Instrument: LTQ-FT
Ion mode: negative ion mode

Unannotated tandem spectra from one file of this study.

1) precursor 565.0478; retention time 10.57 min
(210.9628,3)
(323.0575,100)
(385.1364,2)
(403.0669,2)
(480.7572,3)

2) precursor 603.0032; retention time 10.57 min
(211.0090,3)
(241.0242,6)
(323.0606,100)
(328.9950,4)
(358.9890,4)
(377.0757,6)
(418.9269,3)
(423.0085,3)
(439.9933,2)
(441.0400,36)
(470.1252,10)
(483.1058,32)
(491.1660,3)
(524.0385,2)
(560.1130,61)
(585.0381,23)

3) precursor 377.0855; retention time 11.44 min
(341.1881,100)

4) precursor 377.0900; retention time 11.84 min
(214.9939,7)
(341.1357,100)

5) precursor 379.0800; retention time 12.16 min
(217.0721,8)
(341.1663,100)
(342.1176,30)
(343.1252,8)

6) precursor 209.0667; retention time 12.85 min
(84.9396,11)
(86.9408,15)
(97.0600,3)
(98.9117,4)
(110.9976,14)
(128.9920,100)
(140.8967,10)
(158.9862,49)
(190.9094,3)

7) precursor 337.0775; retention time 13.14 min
(156.9936,2)
(277.1107,100)
(278.0882,22)

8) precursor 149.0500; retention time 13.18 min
(58.9703,7)
(74.9035,16)
(86.9698,6)
(88.9172,21)
(102.9097,21)
(130.9496,100)

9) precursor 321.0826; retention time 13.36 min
(174.9921,31)
(217.0541,3)
(303.1044,100)

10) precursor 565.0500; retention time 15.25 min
(211.0569,2)
(241.0042,4)
(320.7327,4)
(323.0271,100)
(391.0511,3)
(528.7794,7)

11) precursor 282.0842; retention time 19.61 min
(132.9929,4)
(149.9556,100)

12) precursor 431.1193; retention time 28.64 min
(124.9224,3)
(130.9475,3)
(136.9286,19)
(148.9440,4)
(191.0324,4)
(233.0943,15)
(293.1726,100)
(413.2683,2)

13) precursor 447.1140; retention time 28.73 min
(135.1139,8)
(149.0448,4)
(150.9245,15)
(151.9590,32)
(152.9882,100)
(160.9514,7)
(163.0350,21)
(164.9942,24)
(172.9376,2)
(175.0258,5)
(177.0713,3)
(178.8673,3)
(180.8921,11)
(195.0810,13)
(207.1525,8)
(214.9484,4)
(217.1038,3)
(218.8006,7)
(225.1203,31)
(226.2430,6)
(233.1033,38)
(237.1195,3)
(292.9931,2)
(315.2324,18)
(401.3239,3)
(411.2630,3)
(429.1386,58)
(430.2297,8)

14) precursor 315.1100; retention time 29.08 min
(108.0791,2)
(108.9598,4)
(123.0158,5)
(152.1104,13)
(152.9565,100)
(162.9763,3)
(165.0754,4)
(225.0734,2)

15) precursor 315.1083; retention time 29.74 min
(123.0077,5)
(152.9624,100)

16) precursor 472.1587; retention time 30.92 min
(300.1359,42)
(343.1458,25)
(385.2735,6)
(386.2723,2)
(404.2188,100)
(411.1911,8)
(428.3223,3)
(429.2970,16)
(454.2522,22)

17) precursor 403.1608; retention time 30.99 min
(161.0570,22)
(179.1410,13)
(223.0343,100)
(241.1876,3)
(343.2251,11)
(373.2484,12)
(385.1876,20)

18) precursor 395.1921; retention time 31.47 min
(197.0835,4)
(349.2559,100)
(359.0603,5)

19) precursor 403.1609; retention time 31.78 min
(148.9928,2)
(161.1061,17)
(179.0675,20)
(223.0795,100)
(239.0055,3)
(287.2057,2)
(343.1792,11)
(359.2325,3)
(385.2033,11)

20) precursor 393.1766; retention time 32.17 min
(160.9839,3)
(178.9325,15)
(331.1700,2)
(347.2355,100)
(375.1490,3)

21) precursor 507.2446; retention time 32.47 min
(161.0735,2)
(235.1443,2)
(345.2508,5)
(363.0802,9)
(429.3911,7)
(447.1944,100)
(461.2252,4)
(465.3092,12)

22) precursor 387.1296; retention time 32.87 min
(164.9916,9)
(225.0785,100)

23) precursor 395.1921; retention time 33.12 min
(349.1964,100)

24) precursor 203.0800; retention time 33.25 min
(115.9479,33)
(142.0115,15)
(159.0001,100)
(186.0808,11)

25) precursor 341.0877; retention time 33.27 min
(135.0172,4)
(161.0004,3)
(178.9867,100)

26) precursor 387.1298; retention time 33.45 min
(165.0816,9)
(225.0585,100)

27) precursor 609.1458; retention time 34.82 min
(369.1442,11)
(399.1675,14)
(429.2661,4)
(447.2889,2)
(471.2281,5)
(489.1684,100)
(501.1671,2)
(519.2661,28)
(591.2144,7)

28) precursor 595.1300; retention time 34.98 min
(297.0505,27)
(313.2011,2)
(355.1228,100)
(367.2719,2)
(385.1513,87)
(397.2460,5)
(415.2003,36)
(432.1512,2)
(439.2385,3)
(457.1948,19)
(469.2593,3)
(473.2901,3)
(474.3454,25)
(475.1948,74)
(487.2712,18)
(504.3254,5)
(505.1814,26)
(535.2663,2)
(549.2377,7)
(559.1540,2)
(576.4305,7)
(577.3433,13)

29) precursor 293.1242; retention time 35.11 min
(100.9662,4)
(113.0502,5)
(118.9487,4)
(130.9747,100)
(143.0400,2)
(173.0265,6)
(179.0380,3)

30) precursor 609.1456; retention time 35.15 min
(369.1646,9)
(370.2324,3)
(399.1877,12)
(400.3074,2)
(429.2070,4)
(471.2122,5)
(489.1990,100)
(490.1606,24)
(519.2111,25)
(520.2628,6)
(531.1310,2)
(591.1937,9)

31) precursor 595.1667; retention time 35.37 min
(355.1252,100)
(367.2218,2)
(385.1016,86)
(397.2591,3)
(415.1655,31)
(427.2208,3)
(439.2013,3)
(457.2181,19)
(473.4921,3)
(475.0453,82)
(487.2173,16)
(504.4406,6)
(505.2597,27)
(549.2953,3)
(559.1794,3)
(577.2083,17)

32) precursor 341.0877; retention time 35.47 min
(135.0149,8)
(163.0817,3)
(178.9825,100)
(194.9843,4)
(221.0899,2)
(251.0748,7)
(281.1484,11)

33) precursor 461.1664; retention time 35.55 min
(146.0831,2)
(163.9975,3)
(167.0765,10)
(179.0814,51)
(235.2047,2)
(415.0918,100)
(443.0909,2)

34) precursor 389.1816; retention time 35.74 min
(118.9341,4)
(135.0737,3)
(147.0545,5)
(160.9914,2)
(163.1176,4)
(165.0997,30)
(191.0875,5)
(209.1340,100)
(227.0902,41)
(329.1564,18)
(371.2921,24)

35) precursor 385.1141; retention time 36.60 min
(223.1122,100)
(341.2065,2)

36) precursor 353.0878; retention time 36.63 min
(179.0657,4)
(191.0017,100)

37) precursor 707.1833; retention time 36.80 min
(353.1447,100)

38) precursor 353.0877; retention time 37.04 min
(179.0555,4)
(191.0173,100)
(325.0751,3)

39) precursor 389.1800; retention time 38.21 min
(113.0570,3)
(118.9889,4)
(130.8264,2)
(143.0039,6)
(147.0555,7)
(160.8745,3)
(163.1524,6)
(164.0479,7)
(165.0553,4)
(180.9787,3)
(207.1030,19)
(208.2193,30)
(209.1982,100)
(223.2068,3)
(227.1242,12)
(283.0643,6)
(329.1973,5)
(343.0675,11)
(357.2209,3)
(370.2092,11)
(371.2536,62)
(372.2924,2)

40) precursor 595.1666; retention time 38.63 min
(209.0321,9)
(239.1561,7)
(269.1326,7)
(311.1150,3)
(329.1189,17)
(341.2257,4)
(355.1401,52)
(356.1110,9)
(359.1609,3)
(367.3072,2)
(385.1520,55)
(386.1322,12)
(415.1503,17)
(416.1936,3)
(449.1978,21)
(450.1599,4)
(457.1609,18)
(458.2591,4)
(475.0932,100)
(476.1799,17)
(487.1541,12)
(488.2486,3)
(505.2039,15)
(506.2308,3)
(559.2014,2)
(577.1949,18)
(578.0933,4)

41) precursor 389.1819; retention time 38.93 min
(112.9830,3)
(118.8961,2)
(133.0457,5)
(133.9851,4)
(142.9701,3)
(160.9646,100)
(162.0614,30)
(178.9728,13)
(181.0958,3)
(207.0497,3)
(208.0939,3)
(209.1646,2)
(226.1673,5)
(227.1025,4)
(252.0525,8)
(253.0977,8)
(282.9257,6)
(329.1986,100)
(343.0596,16)
(347.2312,15)
(357.1927,3)
(371.3428,2)

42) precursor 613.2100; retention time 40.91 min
(195.0905,2)
(209.1880,3)
(357.2712,10)
(405.1407,100)
(432.2578,4)
(450.2104,47)
(451.2756,11)
(480.2025,4)
(566.1996,3)
(566.8050,16)
(568.8709,3)
(594.2665,11)
(595.3637,5)

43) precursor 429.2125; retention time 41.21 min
(163.1427,9)
(207.0903,19)
(369.2412,44)
(387.2678,100)
(411.2711,5)

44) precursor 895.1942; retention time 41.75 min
(285.0217,13)
(286.1021,6)
(447.1248,100)
(448.1656,73)

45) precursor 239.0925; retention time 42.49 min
(177.1313,3)
(195.0681,100)
(221.1129,6)

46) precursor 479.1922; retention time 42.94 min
(161.1502,2)
(196.9848,2)
(239.0471,6)
(281.1455,7)
(363.2456,33)
(365.3318,4)
(371.2842,4)
(373.4449,2)
(375.2896,32)
(383.3191,89)
(401.3456,58)
(417.3074,19)
(419.3538,7)
(425.3957,15)
(432.1318,3)
(433.2630,4)
(435.3963,15)
(443.3060,25)
(461.3554,100)

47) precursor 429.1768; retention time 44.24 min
(223.1794,29)
(267.0771,100)
(309.1765,2)
(369.2188,15)

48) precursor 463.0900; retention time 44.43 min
(285.1029,36)
(286.0842,64)
(287.0860,20)
(300.0721,23)
(301.1613,100)
(328.2294,2)
(343.1926,3)
(357.3465,2)
(358.1529,3)
(381.9884,3)

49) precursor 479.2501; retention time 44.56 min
(432.1524,2)
(433.2398,100)
(461.2822,5)

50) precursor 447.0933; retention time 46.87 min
(151.0290,2)
(255.0200,13)
(269.1053,2)
(284.0166,84)
(285.0786,100)
(286.1991,2)
(327.1494,19)

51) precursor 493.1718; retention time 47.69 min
(152.0349,13)
(163.0803,3)
(167.0705,100)
(181.1122,37)
(233.0105,3)
(295.1637,4)
(325.1091,21)
(326.2684,2)
(431.2133,2)
(449.2345,15)
(474.3822,3)
(475.2263,5)
